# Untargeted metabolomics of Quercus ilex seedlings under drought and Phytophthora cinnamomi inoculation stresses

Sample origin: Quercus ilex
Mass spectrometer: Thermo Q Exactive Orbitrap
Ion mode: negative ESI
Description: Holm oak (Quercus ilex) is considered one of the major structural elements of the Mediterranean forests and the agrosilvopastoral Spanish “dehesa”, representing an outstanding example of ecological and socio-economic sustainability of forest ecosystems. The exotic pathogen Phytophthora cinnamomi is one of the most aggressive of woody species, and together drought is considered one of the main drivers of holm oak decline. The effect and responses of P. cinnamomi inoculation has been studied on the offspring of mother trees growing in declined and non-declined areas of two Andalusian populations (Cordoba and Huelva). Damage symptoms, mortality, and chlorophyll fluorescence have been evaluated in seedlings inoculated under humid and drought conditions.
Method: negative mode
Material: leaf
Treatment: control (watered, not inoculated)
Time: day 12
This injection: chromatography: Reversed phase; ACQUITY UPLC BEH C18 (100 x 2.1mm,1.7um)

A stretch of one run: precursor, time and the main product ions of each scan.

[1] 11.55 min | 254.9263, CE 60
78.9591 999
112.9858 25
186.9392 322

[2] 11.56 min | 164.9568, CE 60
78.9591 999
96.9697 513

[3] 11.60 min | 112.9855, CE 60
68.9958 999
112.9857 25

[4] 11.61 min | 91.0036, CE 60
53.9332 999
58.7070 961

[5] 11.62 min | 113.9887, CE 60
68.9958 999
69.9992 970
97.9314 29
113.9889 45

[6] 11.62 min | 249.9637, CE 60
50.9503 63
51.9212 64
60.9871 302
68.9958 999
69.9991 368
78.9591 210
112.9858 924
113.9891 907
141.9939 88
154.9741 245
155.9771 126
174.9707 86

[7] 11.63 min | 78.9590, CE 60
62.9642 7
78.9592 999

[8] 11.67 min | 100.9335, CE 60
83.9309 155
100.9337 999

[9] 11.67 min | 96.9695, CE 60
78.9591 999
96.9697 91

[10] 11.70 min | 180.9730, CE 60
68.9958 999
86.9864 225
112.9857 544

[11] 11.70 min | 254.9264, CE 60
78.9591 999
186.9392 317

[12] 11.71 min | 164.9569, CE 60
78.9591 999
96.9697 496

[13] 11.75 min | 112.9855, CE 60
68.9958 999
112.9857 26

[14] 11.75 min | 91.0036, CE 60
51.9193 775
53.6778 817
82.8148 911
85.3848 999

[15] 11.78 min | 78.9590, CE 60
62.9643 9
78.9592 999

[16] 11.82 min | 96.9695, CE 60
78.9591 999
96.9697 90

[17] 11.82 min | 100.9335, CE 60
83.9309 162
100.9337 999

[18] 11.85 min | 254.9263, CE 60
78.9592 999
112.9858 23
186.9392 307

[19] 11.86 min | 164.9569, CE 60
78.9592 999
96.9697 487

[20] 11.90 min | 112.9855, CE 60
68.9958 999

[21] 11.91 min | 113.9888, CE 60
68.9958 999
69.9992 933
113.9891 52

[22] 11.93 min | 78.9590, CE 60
62.9641 9
78.9591 999

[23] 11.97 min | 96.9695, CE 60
78.9591 999
96.9697 90

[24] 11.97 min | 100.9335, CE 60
83.9309 173
100.9337 999

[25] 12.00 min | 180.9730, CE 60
68.9958 999
78.9592 22
86.9864 226
112.9857 516

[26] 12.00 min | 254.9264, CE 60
78.9592 999
112.9857 23
186.9392 285

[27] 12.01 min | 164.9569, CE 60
78.9592 999
96.9697 518

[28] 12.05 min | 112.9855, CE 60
68.9958 999
112.9857 24

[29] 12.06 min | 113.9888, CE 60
68.9958 999
69.9992 922
97.9314 20
113.9891 41

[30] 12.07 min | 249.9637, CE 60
60.9870 386
68.9958 999
69.9991 253
78.9593 293
112.9858 937
113.9892 850
136.9325 119
137.1531 108
154.9737 235
155.9780 230

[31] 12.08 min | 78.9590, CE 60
62.9641 8
78.9591 999

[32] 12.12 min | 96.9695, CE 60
78.9591 999
96.9697 91

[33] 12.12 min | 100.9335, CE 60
83.9310 176
100.9337 999

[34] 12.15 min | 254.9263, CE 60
78.9592 999
112.9858 23
186.9391 286

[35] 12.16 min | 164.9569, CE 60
78.9591 999
96.9697 545

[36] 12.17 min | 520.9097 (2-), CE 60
78.9591 65
91.4620 41
112.9857 999
136.9321 35
180.9223 81
180.9731 170
192.9193 61
220.9146 102
248.9098 36
248.9609 108
260.9061 43
288.9021 82
338.8788 167
356.8892 49
406.8670 22
474.4037 27

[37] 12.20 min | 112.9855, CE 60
68.9958 999
112.9857 24

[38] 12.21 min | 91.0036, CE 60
52.1177 963
56.3883 880
58.5556 999
81.3289 942

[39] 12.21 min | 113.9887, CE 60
68.9958 999
69.9992 923
113.9890 48

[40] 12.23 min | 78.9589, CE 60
62.9641 8
78.9591 999

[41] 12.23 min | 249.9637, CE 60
58.9918 69
60.9873 185
68.9958 999
69.9991 315
78.9588 228
86.9863 74
112.9857 707
113.9890 696
154.9743 203
155.9776 208
160.1365 78
180.9217 82

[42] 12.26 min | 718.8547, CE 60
52.9910 30
112.9854 79
118.9665 387
146.9613 836
148.9573 55
174.9562 999
242.9433 560
310.9315 91

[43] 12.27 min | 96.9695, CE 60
78.9591 999
96.9696 88

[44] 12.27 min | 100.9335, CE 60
83.9309 175
100.9337 999

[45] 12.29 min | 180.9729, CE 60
68.9958 999
78.9590 24
86.9864 222
112.9857 438

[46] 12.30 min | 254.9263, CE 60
78.9591 999
186.9392 296

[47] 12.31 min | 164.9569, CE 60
78.9591 999
96.9697 543

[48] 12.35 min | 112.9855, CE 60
68.9958 999
112.9856 22

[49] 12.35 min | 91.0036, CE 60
66.2678 941
75.8735 930
86.6617 999

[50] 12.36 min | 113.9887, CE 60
68.9958 999
69.9992 974
97.9316 21
113.9889 48

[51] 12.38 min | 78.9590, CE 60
62.9642 8
78.9591 999

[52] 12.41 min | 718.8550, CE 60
112.9858 131
118.9663 346
145.1533 29
146.9613 684
148.9565 39
155.0833 29
158.1662 35
160.9765 35
174.9562 999
182.1696 35
198.1488 38
203.0516 32
242.9437 448
246.9562 31
310.9331 65
345.1427 43
408.9852 44
706.9955 47

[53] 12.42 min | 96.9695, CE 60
78.9591 999
96.9697 87

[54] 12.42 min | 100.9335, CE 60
83.9309 176
91.4608 14
100.9337 999

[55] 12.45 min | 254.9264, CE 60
78.9591 999
112.9856 24
186.9391 284

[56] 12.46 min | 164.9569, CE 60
78.9591 999
96.9697 517

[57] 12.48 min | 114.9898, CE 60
68.9958 999
69.9992 29
97.9313 22
99.9258 64
102.9889 42
114.9903 34

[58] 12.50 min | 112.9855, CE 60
68.9958 999
112.9856 25

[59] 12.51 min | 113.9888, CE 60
68.9958 999
69.9992 923
113.9891 47

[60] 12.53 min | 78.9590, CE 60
62.9642 8
78.9591 999

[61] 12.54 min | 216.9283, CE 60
68.9959 24
78.9592 999
96.9697 493
112.9857 20

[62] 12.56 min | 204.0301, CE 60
70.8391 36
71.3102 35
97.0228 36
145.0171 360
204.0305 999

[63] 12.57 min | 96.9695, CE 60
78.9591 999
96.9697 89

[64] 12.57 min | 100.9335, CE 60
73.0297 7
83.9309 179
100.9337 999

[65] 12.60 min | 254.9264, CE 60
78.9591 999
112.9858 27
186.9391 293

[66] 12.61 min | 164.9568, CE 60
78.9592 999
96.9697 502

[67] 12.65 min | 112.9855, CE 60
68.9958 999
112.9856 21

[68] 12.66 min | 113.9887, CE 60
68.9958 999
69.9992 939
113.9890 48

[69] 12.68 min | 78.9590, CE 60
62.9641 7
78.9591 999

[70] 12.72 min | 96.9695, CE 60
78.9591 999
96.9697 90

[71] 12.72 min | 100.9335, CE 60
83.9309 185
91.4615 13
100.9337 999

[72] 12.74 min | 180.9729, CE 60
68.9958 999
78.9591 24
84.9907 20
86.9864 211
112.9857 450

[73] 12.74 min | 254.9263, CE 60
78.9591 999
112.9858 22
186.9391 272

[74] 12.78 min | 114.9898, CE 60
68.9958 999
69.9992 31
97.9315 23
99.9259 39
102.9888 36
114.9903 30
